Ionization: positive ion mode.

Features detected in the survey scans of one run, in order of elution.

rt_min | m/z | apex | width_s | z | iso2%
16.91 | 584.600 | 2.8e1 | 5 | - | -
16.91 | 705.670 | 2.7e1 | 5 | - | -
16.91 | 261.137 | 1.9e1 | 4 | - | -
16.92 | 674.642 | 4.5e1 | 13 | - | -
16.92 | 664.664 | 4.4e1 | 5 | - | -
16.92 | 672.641 | 4.4e1 | 4 | - | -
16.92 | 602.547 | 4.4e1 | 7 | - | -
16.92 | 552.545 | 4.2e1 | 3 | - | -
16.92 | 616.560 | 4.1e1 | 4 | - | -
16.92 | 656.590 | 4.1e1 | 7 | - | -
16.92 | 490.427 | 1.4e1 | 4 | - | -
16.93 | 546.489 | 3.5e1 | 7 | - | -
16.93 | 534.494 | 3.1e1 | 9 | - | -
16.93 | 661.632 | 3.1e1 | 9 | - | -
16.93 | 612.638 | 2.2e1 | 5 | - | -
16.93 | 750.522 | 1.9e1 | 7 | - | -
16.94 | 562.528 | 5.3e1 | 6 | - | -
16.94 | 595.585 | 5.2e1 | 6 | - | -
16.94 | 652.661 | 4.0e1 | 3 | - | -
16.94 | 551.517 | 3.6e1 | 5 | - | -
16.94 | 217.106 | 2.8e1 | 3 | - | -
16.94 | 707.485 | 1.8e1 | 5 | - | -
16.95 | 619.578 | 4.2e1 | 4 | - | -
16.95 | 635.626 | 3.8e1 | 7 | - | -
16.95 | 629.573 | 3.2e1 | 4 | - | -
16.95 | 532.470 | 2.8e1 | 4 | - | -
16.95 | 626.627 | 2.6e1 | 4 | - | -
16.95 | 487.362 | 2.3e1 | 3 | - | -
16.95 | 124.088 | 1.5e1 | 12 | - | -
16.95 | 650.645 | 5.5e1 | 8 | - | -
16.95 | 541.117 | 4.3e1 | 3 | - | -
16.95 | 522.500 | 3.5e1 | 11 | - | -
16.95 | 542.121 | 2.6e1 | 3 | - | -
16.95 | 712.657 | 2.6e1 | 8 | - | -
16.95 | 663.651 | 2.4e1 | 3 | - | -
16.95 | 703.704 | 1.6e1 | 7 | - | -
16.95 | 557.101 | 1.3e1 | 4 | - | -
16.96 | 581.579 | 4.5e1 | 7 | - | -
16.96 | 550.181 | 3.9e1 | 7 | - | -
16.96 | 553.535 | 3.4e1 | 5 | - | -
16.96 | 535.496 | 3.0e1 | 5 | - | -
16.96 | 587.528 | 2.9e1 | 4 | - | -
16.96 | 729.639 | 2.0e1 | 4 | - | -
16.96 | 675.522 | 1.9e1 | 4 | - | -
16.96 | 112.083 | 1.7e1 | 4 | - | -
16.97 | 577.537 | 4.5e1 | 5 | - | -
16.97 | 688.671 | 3.9e1 | 3 | 1 | -
16.97 | 696.624 | 2.5e1 | 4 | - | -
16.97 | 750.531 | 2.4e1 | 3 | - | -
16.97 | 501.415 | 1.5e1 | 5 | - | -
16.98 | 624.626 | 5.6e1 | 10 | - | -
16.98 | 630.584 | 5.5e1 | 4 | - | -
16.98 | 554.558 | 5.0e1 | 8 | - | -
16.98 | 621.615 | 4.5e1 | 5 | - | -
16.98 | 633.603 | 4.2e1 | 3 | - | -
16.98 | 385.290 | 3.6e1 | 6 | - | -
16.98 | 692.691 | 3.3e1 | 3 | - | -
16.98 | 355.271 | 2.1e1 | 9 | - | -
16.98 | 273.168 | 2.0e1 | 4 | - | -
16.98 | 407.336 | 1.2e1 | 4 | - | -
16.99 | 613.527 | 3.1e1 | 7 | - | -
16.99 | 445.314 | 3.0e1 | 4 | - | -
17.00 | 638.654 | 4.9e1 | 6 | - | -
17.00 | 563.518 | 3.9e1 | 6 | - | -
17.00 | 551.530 | 3.8e1 | 2 | - | -
17.00 | 569.587 | 2.4e1 | 4 | - | -
17.00 | 717.686 | 2.3e1 | 5 | - | -
17.00 | 136.021 | 1.2e1 | 9 | - | -
17.00 | 111.022 | 1.1e1 | 6 | - | -
17.01 | 718.716 | 1.7e1 | 4 | - | -
17.01 | 357.265 | 4.3e1 | 9 | - | -
17.01 | 637.645 | 4.1e1 | 7 | - | -
17.01 | 589.534 | 3.8e1 | 7 | - | -
17.01 | 657.605 | 3.1e1 | 7 | - | -
17.01 | 537.506 | 3.0e1 | 5 | - | -
17.01 | 525.515 | 2.9e1 | 6 | - | -
17.01 | 533.471 | 2.6e1 | 4 | - | -
17.02 | 582.593 | 4.8e1 | 4 | - | -
17.02 | 579.551 | 4.8e1 | 11 | - | -
17.02 | 602.538 | 4.4e1 | 4 | - | -
17.02 | 553.551 | 3.0e1 | 6 | - | -
17.02 | 217.105 | 2.3e1 | 3 | - | -
17.02 | 313.232 | 2.1e1 | 3 | - | -
17.02 | 371.282 | 2.0e1 | 3 | - | -
17.02 | 555.576 | 1.6e1 | 7 | - | -
17.03 | 629.555 | 3.6e1 | 5 | - | -
17.03 | 666.673 | 3.4e1 | 4 | - | -
17.03 | 546.507 | 3.3e1 | 6 | - | -
17.03 | 498.504 | 2.4e1 | 3 | - | -
17.03 | 691.495 | 2.2e1 | 7 | - | -
17.04 | 193.157 | 5.5e1 | 4 | - | -
17.04 | 617.568 | 5.1e1 | 3 | - | -
17.04 | 392.305 | 3.6e1 | 6 | - | -
17.04 | 376.314 | 3.4e1 | 3 | - | -
17.05 | 146.982 | 3.8e1 | 6 | - | -
17.06 | 975.539 | 3.1e1 | 3 | 1 | -
17.06 | 551.389 | 2.1e1 | 7 | - | -
17.06 | 572.483 | 3.7e1 | 5 | - | -
17.06 | 539.529 | 3.5e1 | 10 | - | -
17.06 | 934.516 | 2.6e1 | 5 | - | -
17.06 | 691.709 | 1.7e1 | 6 | - | -
17.07 | 563.523 | 5.1e1 | 4 | - | -
17.07 | 613.519 | 4.7e1 | 5 | - | -
17.07 | 601.523 | 3.9e1 | 5 | - | -
17.07 | 612.625 | 3.1e1 | 5 | - | -
17.07 | 700.677 | 3.0e1 | 4 | - | -
17.07 | 625.643 | 2.7e1 | 6 | - | -
17.07 | 501.397 | 1.6e1 | 4 | - | -
17.08 | 605.577 | 4.1e1 | 4 | - | -
17.08 | 893.480 | 3.2e1 | 8 | - | -
17.08 | 669.603 | 2.6e1 | 6 | - | -
17.08 | 410.346 | 1.6e1 | 5 | - | -
17.09 | 690.671 | 4.6e1 | 5 | - | -
17.09 | 537.508 | 4.4e1 | 3 | - | -
17.09 | 575.517 | 4.3e1 | 4 | - | -
17.09 | 654.587 | 4.1e1 | 4 | - | -
17.09 | 706.699 | 3.6e1 | 3 | - | -
17.09 | 627.551 | 3.2e1 | 8 | - | -
17.09 | 385.295 | 3.0e1 | 5 | - | -
17.09 | 661.648 | 2.6e1 | 6 | - | -
17.09 | 484.385 | 1.8e1 | 5 | - | -
17.09 | 454.431 | 1.6e1 | 5 | - | -
17.10 | 589.544 | 5.2e1 | 5 | - | -
17.10 | 623.623 | 4.8e1 | 5 | - | -
17.10 | 559.493 | 3.8e1 | 6 | - | -
17.10 | 673.617 | 3.3e1 | 4 | - | -
17.10 | 750.533 | 3.1e1 | 5 | - | -
17.10 | 641.565 | 3.1e1 | 5 | - | -
17.11 | 574.527 | 5.3e1 | 10 | - | -
17.11 | 635.626 | 5.1e1 | 9 | - | -
17.11 | 933.514 | 4.9e1 | 8 | - | -
17.11 | 656.601 | 4.2e1 | 6 | - | -
17.11 | 541.521 | 2.6e1 | 5 | - | -
17.11 | 732.710 | 2.5e1 | 5 | - | -
17.11 | 493.454 | 1.6e1 | 5 | - | -
17.12 | 686.645 | 3.5e1 | 4 | - | -
17.12 | 712.660 | 3.1e1 | 8 | - | -
17.12 | 506.465 | 2.3e1 | 10 | - | -
17.12 | 414.269 | 2.1e1 | 4 | - | -
17.12 | 669.583 | 2.0e1 | 5 | - | -
17.12 | 532.491 | 2.0e1 | 5 | - | -
17.12 | 736.732 | 1.9e1 | 3 | - | -
17.12 | 149.021 | 1.2e1 | 4 | - | -
17.12 | 536.512 | 5.4e1 | 7 | - | -
17.12 | 540.539 | 5.1e1 | 9 | - | -
17.12 | 617.579 | 4.8e1 | 3 | - | -
17.12 | 399.311 | 4.7e1 | 3 | - | -
17.12 | 649.643 | 4.1e1 | 5 | - | -
17.12 | 313.236 | 3.5e1 | 8 | - | -
17.12 | 525.509 | 2.9e1 | 9 | - | -
17.13 | 551.526 | 5.4e1 | 7 | - | -
17.13 | 587.516 | 4.4e1 | 11 | - | -
17.13 | 586.515 | 4.1e1 | 10 | - | -
17.13 | 716.696 | 3.8e1 | 3 | - | -
17.13 | 571.485 | 3.3e1 | 7 | - | -
17.13 | 495.451 | 2.9e1 | 5 | - | -
17.14 | 672.628 | 5.3e1 | 6 | - | -
17.14 | 629.566 | 4.7e1 | 3 | - | -
17.14 | 520.481 | 4.1e1 | 11 | - | -
17.14 | 570.587 | 3.4e1 | 5 | - | -
17.14 | 684.636 | 3.3e1 | 4 | - | -
17.14 | 671.609 | 3.2e1 | 7 | - | -
17.14 | 853.443 | 2.3e1 | 5 | - | -
17.14 | 654.700 | 2.0e1 | 4 | - | -
17.14 | 331.214 | 1.8e1 | 5 | - | -
17.14 | 717.540 | 1.3e1 | 5 | - | -
17.15 | 560.503 | 4.3e1 | 3 | - | -
17.15 | 391.288 | 3.7e1 | 9 | - | -
17.15 | 611.619 | 3.4e1 | 5 | - | -
17.15 | 509.471 | 2.9e1 | 5 | - | -
17.15 | 445.312 | 2.8e1 | 7 | - | -
17.15 | 703.678 | 2.3e1 | 3 | - | -
17.16 | 579.556 | 5.6e1 | 7 | - | -
17.16 | 628.569 | 5.1e1 | 4 | - | -
17.16 | 553.538 | 4.9e1 | 5 | - | -
17.16 | 666.654 | 4.9e1 | 4 | - | -
17.16 | 510.493 | 4.5e1 | 7 | - | -
17.16 | 443.329 | 3.9e1 | 7 | - | -
17.16 | 680.704 | 3.5e1 | 4 | - | -
17.16 | 406.321 | 3.3e1 | 4 | - | -
17.16 | 112.089 | 3.0e1 | 16 | - | -
17.16 | 424.368 | 1.9e1 | 6 | - | -
17.16 | 449.390 | 1.2e1 | 3 | - | -
17.17 | 617.568 | 5.5e1 | 4 | - | -
17.17 | 535.492 | 4.6e1 | 13 | - | -
17.17 | 675.652 | 4.2e1 | 4 | - | -
17.17 | 575.528 | 3.9e1 | 6 | - | -
17.17 | 102.127 | 3.2e1 | 14 | - | -
17.17 | 532.473 | 2.9e1 | 4 | - | -
17.17 | 380.334 | 2.5e1 | 7 | - | -
17.17 | 602.556 | 5.4e1 | 6 | - | -
17.17 | 366.321 | 1.8e1 | 4 | - | -
17.18 | 633.595 | 5.1e1 | 23 | - | -
17.18 | 960.586 | 5.1e1 | 3 | - | -
17.18 | 631.578 | 5.0e1 | 11 | - | -
17.18 | 487.367 | 3.7e1 | 6 | - | -
17.18 | 508.478 | 3.7e1 | 6 | - | -
17.18 | 500.514 | 2.3e1 | 7 | - | -
17.18 | 497.484 | 1.4e1 | 4 | - | -
17.19 | 667.626 | 4.7e1 | 5 | - | -
